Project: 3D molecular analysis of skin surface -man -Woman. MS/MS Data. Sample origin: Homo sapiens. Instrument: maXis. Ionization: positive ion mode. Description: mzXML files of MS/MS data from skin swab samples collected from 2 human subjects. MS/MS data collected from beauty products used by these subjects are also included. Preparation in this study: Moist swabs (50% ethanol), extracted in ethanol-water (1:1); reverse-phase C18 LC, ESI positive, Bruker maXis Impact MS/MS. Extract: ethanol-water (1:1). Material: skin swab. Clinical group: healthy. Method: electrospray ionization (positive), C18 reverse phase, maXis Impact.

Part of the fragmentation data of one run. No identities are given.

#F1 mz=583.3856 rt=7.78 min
10-50%: [564.537 581.403 581.039 90.064 244.159 554.314 580.909 162.048 447.292 572.874 551.352 503.305 580.713 515.894 261.106 354.143 474.803]
>50%: [583.387]

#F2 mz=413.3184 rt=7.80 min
<10%: [370.796 220.937 211.922 371.167 407.697 395.892 328.986]
10-50%: [215.096 355.935 283.196 325.257 359.111 395.362 366.878]
>50%: [413.320]

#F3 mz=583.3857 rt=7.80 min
<10%: [545.185 252.868 580.678 581.057 572.408 265.168 553.446 215.761 349.093 525.189]
10-50%: [581.657 558.669 500.014 559.338 580.887 581.415 539.160]
>50%: [583.390]

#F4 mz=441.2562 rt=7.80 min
<10%: [411.435 402.254 439.246 439.346 114.000 436.975 265.194 363.174]
10-50%: [420.206 375.205 272.697 422.301]
>50%: [441.259]

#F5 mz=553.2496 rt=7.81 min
10-50%: [550.625 550.351 301.212 551.664 235.833 171.141 396.748 551.613 408.851 467.080 487.265 461.252 352.874 383.072 551.697]
>50%: [553.254]

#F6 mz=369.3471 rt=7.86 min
10-50%: [95.089 147.113 314.294 217.191 285.267 123.118 111.116 161.136 109.104 137.133 167.184 133.100 243.211 249.258 290.926 113.044 165.159]
>50%: [369.350]

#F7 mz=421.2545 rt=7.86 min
<10%: [329.851]
10-50%: [125.065 405.327 419.271 419.155 365.127 416.288]
>50%: [421.260]

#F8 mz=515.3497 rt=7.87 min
<10%: [263.719]
10-50%: [360.170 505.586 495.274 278.168 448.957 487.944 242.929 251.090 459.456 513.398 313.316 512.217 452.676]
>50%: [515.353 213.078]

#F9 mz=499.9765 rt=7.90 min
<10%: [267.846 312.932 486.213 447.323 492.650 497.313 215.043 226.952 161.019 493.008 362.928]
10-50%: [316.856 492.973 362.841 496.337 241.124 498.330]
>50%: [499.982]

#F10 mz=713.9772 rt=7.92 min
10-50%: [614.763 711.613 664.015 711.995 363.956 662.211 133.086 666.186 144.865 243.034 294.938 412.325 421.252 710.934 226.950 311.289 287.163]
>50%: [713.981]

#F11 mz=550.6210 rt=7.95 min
10-50%: [443.139 548.621 411.480 548.308 510.150 547.861 306.263 481.248 306.288 264.277]
>50%: [298.352 378.811 190.996]

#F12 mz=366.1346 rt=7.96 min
10-50%: [172.969 243.214 193.192 364.282 301.168 173.131 189.160]
>50%: [147.115 231.198 109.102 179.186 149.129 215.177 161.140 229.196 214.197 273.247 343.095]

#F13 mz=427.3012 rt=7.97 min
<10%: [353.308 143.107]
10-50%: [425.286 425.217 424.751 371.789 191.172 255.060 425.371 366.420 226.955 324.317 334.923]
>50%: [427.300]

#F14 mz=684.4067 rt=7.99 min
10-50%: [297.280 651.419 680.438 684.410 681.617 482.304 250.247 638.365 654.110 245.223 651.903 197.184 242.925 639.985 311.306 653.011]
>50%: [650.420 650.913]

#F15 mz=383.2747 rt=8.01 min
10-50%: [329.091 366.866 381.282 378.438 365.145 334.263 241.862]
>50%: [383.270]

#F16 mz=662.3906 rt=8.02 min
10-50%: [629.409 628.308 660.454 176.180 628.987 629.131 306.019 638.059 631.470 406.212 200.866 618.077 659.507 325.228 608.770 293.889]
>50%: [628.901 628.411]

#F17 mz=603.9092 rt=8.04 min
10-50%: [331.225 454.244 244.165 307.215 469.838 365.132 486.555 570.323 516.898 595.429 600.354 147.080 315.899 599.828 319.137 595.385]
>50%: [603.915 273.185]

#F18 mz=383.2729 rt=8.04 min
10-50%: [381.228 314.165 381.108 170.151]
>50%: [383.276 381.300]

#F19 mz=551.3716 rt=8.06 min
10-50%: [473.325 548.350 476.131 477.061 534.519 377.216 496.886 236.127 545.990 298.345]
>50%: [549.338 551.379 337.103 548.019 249.147 548.611 366.280 548.842]

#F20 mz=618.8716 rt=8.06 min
10-50%: [584.880 618.877 594.351 413.372 280.883 466.973 584.614 605.407 263.118 572.878 615.952 583.387 470.873 584.349 452.696 135.052 305.167]
>50%: [584.388]

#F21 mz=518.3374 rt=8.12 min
<10%: [174.099 461.958 491.276 507.846 407.256 471.348 507.354 474.994 515.415 406.252 236.139 381.298 516.830 265.937 320.176]
10-50%: [515.872 516.352]
>50%: [518.338]

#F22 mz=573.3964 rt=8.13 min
<10%: [77.948]
10-50%: [213.115 544.949 288.926 437.201 337.089 226.948 297.174 571.868 540.345 447.936 261.135 321.114 525.312 495.379 396.217 528.401]
>50%: [573.402]

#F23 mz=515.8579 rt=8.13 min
<10%: [176.793]
10-50%: [128.949 466.895 507.354 513.216 513.528 386.825 507.860 254.161 446.804 120.989 244.846 496.837 508.013]
>50%: [515.859 513.397 177.114]

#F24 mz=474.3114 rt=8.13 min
<10%: [362.734 472.358 463.837 243.161 472.325 254.139 351.709 133.086 471.353 437.217 242.838 363.227 372.315 464.331 472.762 415.268 463.327]
>50%: [474.315]

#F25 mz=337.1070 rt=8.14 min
10-50%: [171.819 232.077]
>50%: [238.045 229.121 335.127 322.195 312.938 223.203 266.859]

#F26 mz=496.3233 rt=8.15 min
<10%: [271.319 482.279 430.918 486.353 362.931 440.741 226.959 158.964 312.836 485.322 381.325 428.905 430.406]
10-50%: [494.563 494.349 485.840 493.854]
>50%: [496.330]

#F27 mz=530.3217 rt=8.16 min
10-50%: [226.948 221.900 200.993 224.815 490.862 528.456 369.257 528.794]
>50%: [225.081 526.828 413.485 496.824 528.314 454.396 452.294 191.059 496.336 306.932]

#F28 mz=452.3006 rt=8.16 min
<10%: [101.969 340.721 382.115 318.189 285.206 309.186 319.152 344.834 441.802 426.378 442.318 313.301 244.940 344.320 387.710 216.915 446.901]
>50%: [452.300]

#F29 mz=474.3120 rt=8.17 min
<10%: [362.226 471.833 471.328 463.830 270.981 435.276 135.006 308.892 432.800 472.325 300.122 366.775 466.083 463.517 351.362 318.760]
10-50%: [171.790]
>50%: [474.315]

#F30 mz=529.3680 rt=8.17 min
<10%: [340.291 428.682 425.502 526.737 393.880 499.240]
10-50%: [319.244 158.969 140.064 366.142 251.130 359.297 496.336 487.288 254.904]
>50%: [529.374]
